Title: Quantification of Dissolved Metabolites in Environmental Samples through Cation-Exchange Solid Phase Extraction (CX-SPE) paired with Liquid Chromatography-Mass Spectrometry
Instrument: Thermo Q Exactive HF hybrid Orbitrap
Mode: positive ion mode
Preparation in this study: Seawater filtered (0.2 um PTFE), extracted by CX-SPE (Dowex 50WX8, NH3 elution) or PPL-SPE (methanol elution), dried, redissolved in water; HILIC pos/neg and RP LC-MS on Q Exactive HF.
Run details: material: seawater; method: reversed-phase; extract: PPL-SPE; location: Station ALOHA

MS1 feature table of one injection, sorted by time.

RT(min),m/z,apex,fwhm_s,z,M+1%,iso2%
2.86,218.175,2.2e5,4,-,-,-
2.86,137.096,2.1e5,7,-,-,-
2.86,155.107,1.9e5,8,-,-,-
2.86,195.099,1.2e5,5,-,-,-
2.86,119.086,1.5e5,5,-,-,-
2.87,216.096,3.3e5,31,-,-,-
2.88,302.196,7.5e4,4,-,-,-
2.88,180.102,1.1e5,5,-,-,-
2.88,252.046,7.2e4,44,-,-,-
2.88,386.210,6.9e4,4,-,-,-
2.89,111.044,5.1e5,4,-,-,-
2.89,173.081,3.5e5,4,-,-,-
2.89,113.060,2.6e5,6,-,-,-
2.89,110.522,8.8e4,4,-,-,-
2.90,407.189,4.7e5,5,1,17,-
2.90,385.207,4.5e5,5,-,-,-
2.90,237.124,7.9e4,3,-,-,-
2.90,430.265,5.3e5,5,1,20,-
2.90,244.118,9.6e4,4,-,-,-
2.91,193.084,3.5e5,6,1,13,-
2.93,135.081,1.2e5,6,-,-,-
2.93,99.014,7.7e4,5,-,-,-
2.94,128.107,2.3e5,7,-,-,-
2.94,172.105,6.7e4,8,-,-,-
2.94,188.128,4.5e5,5,-,-,-
2.94,216.159,3.7e5,5,1,14,-
2.94,97.515,6.6e4,39,-,-,-
2.95,111.081,1.7e5,13,-,-,-
2.95,293.150,9.4e4,8,-,-,-
2.96,107.071,1.3e5,5,-,-,-
2.96,143.107,4.5e5,4,1,9,-
2.96,185.115,3.7e5,4,1,10,-
2.96,125.096,3.3e5,7,1,10,-
2.96,110.522,1.0e5,4,-,-,-
2.96,226.082,6.4e4,2,-,-,-
2.97,208.191,3.2e5,4,1,13,-
2.97,238.075,1.7e5,4,-,-,-
2.97,204.160,2.8e5,4,-,-,-
2.97,140.054,2.6e5,4,-,-,-
2.97,128.547,1.2e5,4,-,-,-
2.97,180.159,1.1e5,4,-,-,-
2.97,137.552,8.6e4,3,-,-,-
2.97,378.189,6.8e4,7,-,-,-
2.98,123.081,2.6e5,4,-,-,-
2.98,179.082,1.3e5,4,-,-,-
2.99,222.534,6.8e4,5,-,-,-
3.00,176.143,6.8e4,19,-,-,-
3.01,151.091,1.5e5,2,-,-,-
3.01,110.522,9.2e4,5,-,-,-
3.01,428.249,5.2e5,5,1,23,-
3.01,445.276,4.2e5,5,1,21,-
3.01,197.096,1.9e5,2,-,-,-
3.01,473.307,1.0e5,5,-,-,-
3.01,185.117,6.9e4,5,-,-,-
3.01,195.102,6.4e4,13,-,-,-
3.02,450.231,2.4e5,5,1,19,-
3.02,416.213,1.3e5,4,-,-,-
3.02,244.154,1.3e5,4,-,-,-
3.03,216.123,8.4e4,4,-,-,-
3.03,372.223,8.6e4,5,-,-,-
3.04,197.097,3.9e5,3,1,11,28
3.04,151.091,3.4e5,4,1,11,-
3.04,179.037,1.3e5,294,-,-,-
3.04,219.079,6.8e4,4,-,-,-
3.04,178.080,8.2e4,4,-,-,-
3.04,184.097,7.2e4,4,-,-,-
3.05,158.549,9.3e4,3,2,34,-
3.05,147.102,8.8e4,5,-,-,-
3.05,218.073,1.4e5,4,-,-,-
3.06,614.306,2.2e5,5,-,-,-
3.06,222.113,1.8e5,5,-,-,-
3.06,213.112,6.6e4,11,-,-,-
3.07,252.217,6.9e4,8,-,-,-
3.08,200.201,1.3e5,7,-,-,-
3.08,229.141,6.9e4,11,-,-,-
3.09,149.035,7.9e4,221,-,-,-
3.10,128.547,2.7e5,4,-,-,-
3.10,176.128,4.8e5,4,1,8,-
3.10,140.054,4.5e5,4,-,-,-
3.10,123.081,3.3e5,4,1,9,-
3.10,183.102,3.0e5,3,-,-,-
3.10,137.552,1.3e5,4,-,-,-
3.10,215.059,1.0e5,5,-,-,-
3.10,97.065,9.0e4,57,-,-,-
3.10,207.159,7.3e4,10,-,-,-
3.11,204.160,4.8e5,4,1,14,-
3.11,238.075,3.4e5,6,1,10,-
3.11,93.070,1.8e5,4,-,-,-
3.11,254.048,9.9e4,4,-,-,-
3.11,226.082,9.4e4,6,-,-,-
3.11,132.066,6.5e4,6,-,-,-
3.11,99.014,6.5e4,3,-,-,-
3.11,160.568,7.9e4,7,-,-,-
3.12,110.522,1.0e5,5,-,-,-
3.13,125.096,3.4e5,4,1,9,-
3.13,246.170,2.8e5,7,1,15,-
3.13,165.091,1.9e5,8,-,-,-
3.13,143.107,4.9e5,4,-,-,-
3.13,223.094,1.7e5,6,-,-,-
3.13,201.112,1.1e5,7,-,-,-
3.13,240.091,7.2e4,4,-,-,-
3.14,181.086,7.1e4,4,-,-,-
3.14,152.570,6.7e4,3,-,-,-
3.15,290.189,9.5e4,4,2,32,-
3.15,149.060,1.2e5,9,-,-,-
3.15,277.103,6.7e4,6,-,-,-
3.16,183.102,5.2e5,5,1,12,-
3.16,562.344,1.5e5,8,1,31,-
3.16,488.307,1.1e5,14,-,-,-
3.16,222.533,7.1e4,16,-,-,-
3.16,216.095,3.4e5,22,-,-,-
3.17,232.191,7.7e4,4,-,-,-
3.17,147.044,1.2e5,5,-,-,-
3.17,110.522,8.7e4,2,-,-,-
3.17,151.112,7.8e4,6,-,-,-
3.18,99.014,7.4e4,4,-,-,-
3.19,110.522,9.2e4,1,-,-,-
3.20,445.265,4.4e5,4,1,19,-
3.20,274.122,1.9e5,116,-,-,-
3.20,490.323,5.0e5,4,1,23,-
3.20,242.109,1.1e5,4,-,-,-
3.21,483.221,8.6e4,5,-,-,-
3.23,316.053,1.0e5,125,-,-,-
3.24,214.253,6.6e4,14,-,-,-
3.24,105.070,1.0e5,4,-,-,-
3.25,130.123,4.7e5,5,-,-,-
3.25,204.123,3.1e5,4,1,9,-
3.25,187.097,2.9e5,4,-,-,-
3.25,232.154,5.1e5,4,1,13,-
3.25,209.079,1.9e5,4,-,-,-
3.25,151.075,1.1e5,6,-,-,-
3.26,355.131,7.9e4,5,-,-,-
3.27,350.176,1.6e5,5,-,-,-
3.27,376.210,1.5e5,5,-,-,-
3.27,331.152,1.5e5,4,-,-,-
3.27,348.178,4.2e5,4,-,-,-
3.27,353.134,2.6e5,5,-,-,-
3.27,129.979,1.1e5,224,-,-,-
3.27,110.522,9.9e4,5,-,-,-
3.30,139.091,1.2e5,5,-,-,-
3.32,476.271,2.1e5,5,1,23,-
3.32,164.143,1.5e5,6,-,-,-
3.34,456.281,2.9e5,6,1,26,-
3.34,223.133,1.2e5,6,-,-,-
3.34,216.096,2.9e5,23,-,-,-
3.35,136.100,1.3e5,4,-,-,-
3.35,134.090,7.8e4,5,-,-,-
3.35,288.181,7.1e4,7,-,-,-
3.36,273.127,1.3e5,143,-,-,-
3.37,275.139,8.1e4,6,-,-,-
3.38,110.522,1.0e5,2,-,-,-
3.39,188.563,2.7e5,81,-,-,-
3.39,519.313,6.5e4,5,-,-,-
3.41,522.313,3.1e5,10,1,23,-
3.41,509.258,9.8e4,5,-,-,-
3.41,179.070,7.0e4,6,-,-,-
3.42,142.123,3.1e5,5,-,-,-
3.44,110.522,1.1e5,4,-,-,-
3.44,129.091,7.2e4,5,-,-,-
3.45,102.533,6.5e4,13,-,-,-
3.47,145.076,5.0e5,316,-,-,-
3.47,183.102,2.1e5,6,-,-,-
3.47,155.107,1.4e5,10,-,-,-
3.47,255.944,9.3e4,171,-,-,-
3.47,459.292,7.1e4,5,-,-,-
3.48,246.170,8.1e4,5,-,-,-
3.48,200.201,6.8e4,7,-,-,-
3.48,110.522,1.1e5,3,-,-,-
3.48,102.533,7.9e4,5,-,-,-
3.49,341.217,1.8e5,5,-,-,-
3.49,325.186,9.8e4,4,-,-,-
3.50,363.199,3.7e5,7,-,-,-
3.50,252.189,1.2e5,9,-,-,-
3.50,370.244,1.1e5,5,-,-,-
3.50,342.212,4.1e5,4,1,17,8
3.50,386.275,2.2e5,6,1,16,-
3.51,457.276,9.2e4,4,-,-,-
3.52,347.168,2.2e5,5,-,-,-
3.52,440.249,9.7e4,4,-,-,-
3.53,563.339,1.1e5,9,1,26,-
3.53,536.328,4.1e5,3,1,25,-
3.53,135.044,2.9e5,5,-,-,-
3.53,163.039,1.5e5,6,-,-,-
3.54,372.223,4.7e5,4,1,16,-
3.54,377.178,7.6e4,4,-,-,-
3.54,216.095,2.8e5,25,-,-,-
3.54,541.284,8.3e4,5,-,-,-
3.55,110.522,1.3e5,4,-,-,-
3.56,296.243,2.1e5,8,-,-,-
3.56,254.070,1.3e5,4,-,-,-
3.57,157.086,2.1e5,4,-,-,-
3.57,197.078,8.4e4,3,-,-,-
3.57,148.052,1.7e5,4,-,-,-
3.57,207.044,7.3e4,4,-,-,-
3.58,175.097,1.7e5,4,-,-,-
3.58,546.313,7.5e4,8,-,-,-
3.59,141.091,4.9e5,5,1,10,-
3.59,356.192,8.9e4,4,-,-,-
3.60,149.060,9.3e4,6,-,-,-
3.60,222.112,6.4e4,5,-,-,-
3.60,214.253,6.4e4,5,-,-,-
3.60,124.076,8.7e4,6,-,-,-
3.60,160.568,6.5e4,5,-,-,-
3.61,214.906,6.4e4,7,-,-,-
3.61,110.522,1.7e5,5,-,-,-
3.62,179.064,9.4e4,8,-,-,-
3.64,492.302,1.7e5,6,1,25,-
3.64,222.535,7.2e4,33,-,-,-
3.65,453.210,3.2e5,6,1,18,-
3.65,227.104,2.7e5,4,-,-,-
3.65,277.155,8.4e4,4,-,-,-
3.65,113.060,2.8e5,4,-,-,-
3.66,241.105,1.5e5,4,-,-,-
3.66,139.112,1.4e5,4,-,-,-
3.66,219.123,9.8e4,4,-,-,-
3.66,236.149,8.6e4,4,-,-,-
3.66,272.197,2.1e5,4,-,-,-
3.66,167.107,1.9e5,5,-,-,-
3.66,264.181,1.3e5,4,-,-,-
3.66,422.215,8.6e4,4,-,-,-
3.66,230.175,8.2e4,4,-,-,-
3.66,191.082,6.5e4,4,-,-,-
3.67,185.117,1.8e5,5,-,-,-
3.67,121.101,8.2e4,7,-,-,-
3.69,173.081,1.2e5,1,-,-,-
3.70,110.522,1.4e5,1,-,-,-
3.70,173.081,3.8e5,1,-,-,-
3.70,216.096,2.9e5,78,-,-,-
3.70,223.097,6.5e4,42,-,-,-
3.71,474.291,5.3e5,3,1,27,-
3.71,429.233,4.7e5,3,1,19,-
3.71,451.215,4.4e5,4,1,20,-
3.71,119.090,6.9e4,315,-,-,-
3.72,658.332,2.7e5,3,1,32,-
3.72,111.044,9.5e4,6,-,-,-
3.73,173.081,5.5e5,3,1,11,-
3.73,155.070,1.6e5,4,-,-,-
3.73,91.028,1.3e5,129,-,-,-
3.74,110.522,1.6e5,3,-,-,-
3.74,418.088,1.1e5,4,-,-,-
3.75,188.563,3.4e5,19,-,-,-
3.75,494.258,2.4e5,4,1,29,-
3.75,517.334,1.5e5,4,1,31,-
3.75,293.150,9.7e4,5,-,-,-
3.75,143.107,9.3e4,5,-,-,-
3.78,310.201,7.4e4,3,-,-,-
3.80,460.239,1.2e5,3,-,-,-
3.80,151.112,9.4e4,6,-,-,-
3.81,303.689,1.1e5,5,-,-,-
3.81,187.133,8.2e4,5,-,-,-
3.81,110.522,1.4e5,2,-,-,-
3.82,169.086,2.7e5,6,-,-,-
3.82,248.128,8.4e4,4,-,-,-
3.82,133.101,6.7e4,6,-,-,-
3.82,312.202,1.8e5,5,2,43,-
3.82,416.249,1.6e5,4,1,21,-
3.82,606.370,1.2e5,5,1,24,-
3.82,282.207,7.4e4,4,-,-,-
3.83,188.563,3.4e5,4,-,-,-
3.83,422.215,1.7e5,5,1,19,42
3.83,232.191,1.0e5,5,-,-,-
3.83,246.170,1.4e5,4,-,-,-
3.83,102.533,9.5e4,18,-,-,-
3.84,181.086,7.6e4,7,-,-,-
3.84,163.039,7.4e4,6,-,-,-
3.84,427.171,6.7e4,6,-,-,-
3.85,527.247,1.2e5,5,-,-,-
3.85,110.522,1.4e5,3,-,-,-
3.86,222.536,6.4e4,20,-,-,-
3.86,264.123,2.1e5,3,2,22,-
3.86,532.333,1.1e5,8,-,-,-
3.87,392.205,1.2e5,3,-,-,-
3.87,159.065,9.0e4,4,-,-,-
3.88,236.113,1.2e5,4,-,-,-
3.89,98.985,8.2e4,6,-,-,-
3.89,170.118,4.3e5,3,1,10,-
3.89,233.186,2.3e5,4,-,-,-
3.89,183.078,1.8e5,5,-,-,-
3.89,142.123,1.5e5,4,-,-,-
3.89,124.112,7.4e4,3,-,-,-
3.90,188.128,2.8e5,3,-,-,-
3.90,167.107,2.3e5,7,1,16,-
3.90,230.175,1.1e5,5,-,-,-
3.90,210.110,1.1e5,3,-,-,-
3.91,202.144,8.6e4,5,-,-,-
3.91,172.133,6.8e4,9,-,-,-
3.92,146.060,1.3e5,4,-,-,-
3.93,340.212,7.5e4,4,-,-,-
3.93,520.297,3.5e5,3,1,19,-
3.93,548.328,8.3e4,7,-,-,-
3.93,546.313,7.0e4,3,-,-,-
3.94,110.522,1.7e5,3,-,-,-
3.94,563.339,1.0e5,3,-,-,-
3.96,566.339,3.9e5,6,1,28,-
3.96,312.144,6.4e4,4,-,-,-
3.97,110.522,1.8e5,2,-,-,-
4.00,207.159,9.6e4,4,-,-,-
4.00,188.563,3.4e5,9,-,-,-
4.00,178.159,9.2e4,10,-,-,-
4.01,294.134,2.1e5,4,1,22,-
4.01,137.060,1.1e5,5,-,-,-
4.01,486.292,7.6e4,3,-,-,-
4.01,563.328,6.7e4,2,-,-,-
4.01,608.385,6.4e4,2,-,-,-
4.02,580.355,5.5e5,3,1,26,-
4.02,500.307,2.4e5,4,1,25,-
4.02,503.318,9.2e4,3,-,-,-
4.02,585.310,8.8e4,4,-,-,-
4.02,212.119,1.2e5,4,-,-,-
4.03,228.160,1.8e5,4,-,-,-
4.03,110.522,1.6e5,3,-,-,-
4.03,607.365,1.5e5,6,1,36,-
4.03,590.339,7.0e4,6,-,-,-
4.03,420.236,1.4e5,4,1,26,38
4.04,137.096,2.2e5,4,-,-,-
4.05,205.084,1.6e5,3,-,-,-
4.05,375.178,1.4e5,3,-,-,-
4.06,397.160,2.2e5,4,-,-,-
4.06,286.213,8.9e4,3,-,-,-
4.06,399.157,6.8e4,5,-,-,-
4.07,110.522,1.6e5,1,-,-,-
4.08,501.302,1.4e5,3,-,-,-
4.08,484.276,7.4e4,3,-,-,-
4.09,188.564,3.3e5,6,-,-,-
4.09,291.134,7.5e4,5,-,-,-
4.10,144.138,2.3e5,6,-,-,-
4.10,101.060,1.0e5,7,-,-,-
4.10,360.196,8.4e4,2,-,-,-
4.10,702.358,2.1e5,3,1,30,-
4.11,197.081,7.1e4,3,-,-,-
4.12,197.117,4.6e5,4,1,10,-
4.12,407.226,1.9e5,4,1,25,-
4.12,536.328,1.4e5,5,-,-,-
4.12,385.244,1.1e5,4,-,-,-
4.12,430.302,9.3e4,4,-,-,-
4.12,242.175,7.2e4,5,-,-,-
4.12,110.522,1.8e5,3,-,-,-
4.13,257.136,1.6e5,5,-,-,-
4.13,280.212,1.3e5,6,-,-,-
4.13,235.154,1.1e5,6,-,-,-
4.14,406.184,1.5e5,3,-,-,-
4.14,246.170,1.9e5,3,-,-,-
4.14,110.522,1.9e5,2,-,-,-
4.14,201.112,1.2e5,3,-,-,-
4.14,222.536,8.5e4,7,-,-,-
4.14,185.559,7.0e4,3,-,-,-
4.15,249.117,4.7e5,3,2,21,-
4.15,325.128,7.0e4,77,-,-,-
4.15,430.171,8.1e4,55,-,-,-
4.15,234.149,7.1e4,3,-,-,-
4.16,497.236,4.1e5,5,1,24,-
4.16,414.270,1.0e5,4,-,-,-
4.16,416.249,4.8e5,3,1,21,-
4.16,293.150,1.0e5,4,-,-,-
4.16,369.212,1.0e5,3,-,-,-
4.16,199.097,6.8e4,6,-,-,-
4.17,391.194,1.2e5,4,-,-,-
4.18,277.628,6.7e4,2,-,-,-
4.19,561.360,1.6e5,2,1,25,-
4.20,538.284,2.3e5,3,1,27,-
4.22,518.318,4.1e5,3,1,22,-
4.22,473.260,3.9e5,3,1,27,-
4.22,495.242,3.2e5,3,1,28,-
4.22,334.215,1.7e5,5,2,37,-
4.22,256.107,7.3e4,3,-,-,-
4.23,130.123,2.8e5,4,-,-,-
4.23,241.144,7.4e4,5,-,-,-
4.23,252.080,4.0e5,3,2,21,-
4.23,231.567,2.4e5,3,-,-,-
4.24,382.150,2.7e5,3,-,-,-
4.24,405.135,1.7e5,3,-,-,-
4.24,400.218,1.3e5,3,-,-,-
4.25,153.055,2.0e5,4,-,-,-
4.25,286.201,8.3e4,5,-,-,-
4.25,466.242,2.1e5,3,1,24,36
4.25,260.186,1.3e5,5,-,-,-
4.27,286.136,3.5e5,3,2,25,-
4.27,571.273,9.7e4,4,-,-,-
4.28,139.112,1.4e5,5,-,-,-
4.28,294.134,1.3e5,5,-,-,-
4.28,227.983,7.4e4,179,-,-,-
4.28,121.101,1.2e5,5,-,-,-
4.28,153.062,6.7e4,3,-,-,-
4.29,185.117,1.9e5,4,-,-,-
4.29,235.075,1.4e5,3,-,-,-
4.29,167.107,3.3e5,4,1,12,-
4.29,607.366,1.1e5,2,-,-,-
4.29,115.076,7.9e4,4,-,-,-
4.30,188.563,3.4e5,4,-,-,-
4.30,354.119,1.1e5,3,-,-,-
4.30,504.266,1.3e5,3,-,-,-
4.30,428.192,7.6e4,130,-,-,-
4.32,460.276,2.4e5,3,1,20,-
4.32,178.123,1.3e5,5,-,-,-
4.33,610.365,2.8e5,6,1,27,-
4.33,110.522,1.7e5,4,-,-,-
4.34,564.323,2.6e5,3,1,31,-
4.34,144.982,1.5e5,4,-,-,-
4.34,592.355,8.1e4,5,-,-,-
4.34,146.980,7.3e4,4,-,-,-
